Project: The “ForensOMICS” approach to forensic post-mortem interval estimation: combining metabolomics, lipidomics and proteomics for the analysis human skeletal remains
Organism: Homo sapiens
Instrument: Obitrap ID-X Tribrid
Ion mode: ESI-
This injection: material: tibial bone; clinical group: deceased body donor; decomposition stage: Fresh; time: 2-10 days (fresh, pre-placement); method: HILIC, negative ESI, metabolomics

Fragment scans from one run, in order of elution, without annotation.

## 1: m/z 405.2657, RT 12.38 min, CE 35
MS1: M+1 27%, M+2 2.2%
360.264 11
332.268 100
331.267 17
237.846 9
87.966 7
64.021 8

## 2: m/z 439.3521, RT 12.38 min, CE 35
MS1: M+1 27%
305.987 75
258.323 84
204.848 86
175.064 97
137.101 100
119.000 80
76.061 79

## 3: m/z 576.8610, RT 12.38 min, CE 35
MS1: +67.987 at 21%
525.176 79
507.967 77
382.077 76
304.912 100
174.955 98
144.822 68
115.126 66

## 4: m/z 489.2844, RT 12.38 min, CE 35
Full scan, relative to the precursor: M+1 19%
282.746 48
245.824 42
142.879 42
115.962 48
112.985 100

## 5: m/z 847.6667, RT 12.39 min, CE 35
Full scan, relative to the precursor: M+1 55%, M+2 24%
801.664 90
797.422 33
722.857 33
669.564 100
627.517 74
511.418 35
376.108 28
235.847 30
227.793 28
223.780 30
137.863 23
135.911 20
121.857 20
101.086 18
97.950 17

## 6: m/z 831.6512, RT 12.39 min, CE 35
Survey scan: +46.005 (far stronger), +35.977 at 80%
815.653 100
699.557 98
654.575 84
636.291 89
466.290 90
214.019 75
206.039 73
191.105 65
170.182 61
99.111 40
88.072 39

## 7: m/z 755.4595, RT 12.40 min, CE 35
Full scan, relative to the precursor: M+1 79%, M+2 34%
709.452 100
592.717 75
242.181 68
197.079 72
191.208 63

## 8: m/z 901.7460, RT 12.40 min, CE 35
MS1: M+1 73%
657.774 100
647.025 94
622.055 98
336.100 93
139.839 70
127.129 75

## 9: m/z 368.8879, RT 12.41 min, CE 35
329.226 20
326.276 17
232.914 22
174.955 23
164.926 100
77.018 16
70.982 18

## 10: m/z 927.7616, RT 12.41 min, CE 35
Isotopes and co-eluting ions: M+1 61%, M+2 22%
860.526 100
452.353 73
435.401 81
397.134 69
137.950 62
127.091 50
125.020 55
119.854 53
116.078 52
111.932 48
101.090 43

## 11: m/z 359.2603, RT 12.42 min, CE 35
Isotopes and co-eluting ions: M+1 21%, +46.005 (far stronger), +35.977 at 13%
331.266 100
313.255 25
89.911 19
66.017 20

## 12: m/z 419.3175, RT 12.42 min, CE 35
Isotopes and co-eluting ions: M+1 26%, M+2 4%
357.282 99
353.738 52
261.062 46
223.821 47
211.169 49
111.097 50
89.024 100
78.050 47
74.059 49

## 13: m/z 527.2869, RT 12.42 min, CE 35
481.280 55
428.342 27
391.233 100
328.759 31
261.973 24
250.774 26
234.836 25
177.796 26
132.911 26
107.882 28

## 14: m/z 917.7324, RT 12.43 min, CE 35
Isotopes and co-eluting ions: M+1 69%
822.353 100
490.988 92
419.160 89
410.477 82
402.673 77
366.209 90
356.824 96
351.279 90
318.140 77
314.011 88
250.816 88
231.058 94
211.015 86
199.857 81

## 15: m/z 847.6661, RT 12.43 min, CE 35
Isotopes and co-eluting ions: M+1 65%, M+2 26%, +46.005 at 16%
801.662 46
789.834 29
669.565 100
627.517 46
573.383 28
494.755 26
431.210 29
286.034 27
141.171 23
130.955 20
128.152 18
115.854 20
98.965 14

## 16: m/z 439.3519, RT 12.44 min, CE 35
310.259 89
279.023 83
274.710 87
178.071 87
166.923 100
166.859 86
89.023 81

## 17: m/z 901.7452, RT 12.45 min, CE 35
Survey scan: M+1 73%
454.302 100
312.391 89
224.192 74
223.228 79
193.173 76
180.001 72
156.170 82
151.820 75
115.950 52
96.935 50

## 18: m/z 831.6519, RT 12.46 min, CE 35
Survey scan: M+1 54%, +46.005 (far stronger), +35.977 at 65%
831.657 100
172.196 49
144.110 44
131.073 56
124.880 44
122.121 45
105.986 34
103.135 35
94.970 29

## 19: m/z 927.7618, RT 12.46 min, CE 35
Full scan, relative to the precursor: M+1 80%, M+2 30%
563.425 100
493.875 84
317.122 82
237.112 73
226.790 69
213.169 83
184.862 81
179.822 70
131.917 55
94.894 41

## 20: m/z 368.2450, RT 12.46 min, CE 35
324.093 100
314.317 63
312.177 55
296.096 64
224.076 53
120.942 50
72.961 50

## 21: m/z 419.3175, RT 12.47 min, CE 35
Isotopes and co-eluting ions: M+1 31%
397.907 31
393.657 29
357.281 100
301.160 26
253.956 26
164.927 26
123.121 24
122.877 28
89.024 47

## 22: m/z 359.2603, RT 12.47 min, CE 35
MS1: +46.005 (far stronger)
331.266 100
313.256 48
271.980 36
246.818 35
164.926 39
116.070 35

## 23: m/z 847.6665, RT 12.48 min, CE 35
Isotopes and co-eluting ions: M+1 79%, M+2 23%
811.400 16
801.661 57
669.565 100
627.518 36
621.368 18
601.989 15
389.120 15
216.057 17
207.132 13
127.851 13
126.983 11
122.077 10

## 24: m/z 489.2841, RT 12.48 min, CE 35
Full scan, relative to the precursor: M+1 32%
455.888 32
250.164 39
240.893 31
153.192 32
112.985 100
108.920 36
100.981 31
86.869 34

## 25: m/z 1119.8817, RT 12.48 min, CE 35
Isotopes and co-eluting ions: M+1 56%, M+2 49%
941.780 100
811.602 14
337.210 13
313.711 13
264.257 14
251.296 11
245.892 11
128.063 10
121.124 10
113.076 10
109.071 8

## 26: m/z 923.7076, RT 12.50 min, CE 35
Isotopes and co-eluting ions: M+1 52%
877.695 79
745.608 100
743.604 43
678.602 35
666.748 38
594.307 37
327.691 34
209.876 28
147.839 36
94.020 18

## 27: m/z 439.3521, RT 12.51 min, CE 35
286.910 24
266.140 24
174.955 51
166.923 100
134.998 23

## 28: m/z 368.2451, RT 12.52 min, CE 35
324.092 100
296.098 37
273.048 31
224.076 49
199.045 34
183.049 28
147.056 28
70.963 26

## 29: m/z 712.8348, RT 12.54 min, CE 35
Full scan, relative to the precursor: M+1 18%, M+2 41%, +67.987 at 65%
486.093 17
462.503 14
372.901 19
348.292 14
332.207 15
304.914 100
294.000 16
174.956 50
105.854 16

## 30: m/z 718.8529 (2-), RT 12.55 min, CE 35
876.931 15
809.173 14
769.246 14
753.625 14
672.358 27
524.776 15
489.695 14
394.976 13
378.916 27
312.039 13
310.929 16
242.942 39
227.745 14
212.183 14
203.356 12
198.664 12
189.541 12
174.955 48
173.404 100
161.013 11
147.347 12
147.339 14
147.330 26
147.321 23
147.312 56
147.302 26
147.294 14
147.283 15
147.276 11
145.911 10
138.586 11
135.121 10
128.798 12

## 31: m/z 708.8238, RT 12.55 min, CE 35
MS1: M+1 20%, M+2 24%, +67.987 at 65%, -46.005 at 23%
697.292 52
487.234 61
444.180 54
436.874 57
395.291 56
368.890 74
368.255 48
338.072 49
315.301 59
307.243 57
299.752 57
298.342 50
276.002 54
261.128 49
232.914 77
174.955 100
164.927 97
126.942 52

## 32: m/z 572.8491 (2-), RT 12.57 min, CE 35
813.889 12
527.800 14
526.336 17
524.504 13
480.292 20
460.451 12
414.235 11
368.887 47
330.028 12
300.901 38
295.224 11
259.515 11
254.180 11
251.718 12
242.941 30
232.913 53
229.556 13
206.607 11
204.610 12
174.955 50
173.411 66
173.402 100
164.926 87
155.929 10
149.635 10
148.331 10
146.211 10
135.204 9
123.850 8
123.042 10
122.363 8
116.362 9
116.040 8
109.443 8

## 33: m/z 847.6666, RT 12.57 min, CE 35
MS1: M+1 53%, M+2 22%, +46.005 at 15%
801.661 49
669.564 100
660.496 14
627.517 42
467.317 14
366.174 13
351.196 13
309.784 14
275.742 13
275.125 13
271.756 14
226.932 13
189.134 12
160.998 14
158.090 13
105.858 7
96.983 8

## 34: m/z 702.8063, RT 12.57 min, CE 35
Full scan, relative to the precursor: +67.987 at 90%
367.856 38
353.221 36
304.914 100
294.886 58
174.956 58

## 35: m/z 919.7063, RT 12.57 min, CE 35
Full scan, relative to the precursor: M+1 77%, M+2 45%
875.702 58
836.868 3
810.477 4
743.606 100
742.607 29
741.604 21
403.352 3
392.446 2
277.337 2
137.964 2

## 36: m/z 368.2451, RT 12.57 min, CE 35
324.092 100
296.097 78
224.076 75
187.940 44
85.869 51

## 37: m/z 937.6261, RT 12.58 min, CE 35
892.622 100
876.592 9
760.528 10
434.008 7
367.339 6
245.099 6
194.009 7
178.988 6
130.036 5
104.891 4
104.141 4
103.062 5
101.869 4
101.058 4

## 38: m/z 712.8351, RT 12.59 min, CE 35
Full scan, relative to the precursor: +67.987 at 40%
602.767 18
440.889 37
427.462 17
372.902 30
363.427 21
304.915 100
174.956 77
174.949 19
99.006 18

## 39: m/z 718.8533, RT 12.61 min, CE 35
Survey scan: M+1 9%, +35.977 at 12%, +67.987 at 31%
672.358 28
620.031 19
611.505 19
446.907 18
441.885 20
440.426 20
386.422 21
378.917 31
311.840 19
310.930 32
308.368 19
279.179 18
277.831 18
242.944 36
228.984 19
174.956 100
93.112 16
92.058 20
89.068 17

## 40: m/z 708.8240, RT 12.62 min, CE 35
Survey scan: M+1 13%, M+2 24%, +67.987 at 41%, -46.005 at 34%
644.575 37
611.679 39
551.032 36
460.659 31
368.890 53
356.321 31
336.409 32
329.319 36
300.902 45
204.969 31
174.956 100
164.927 82
123.121 33
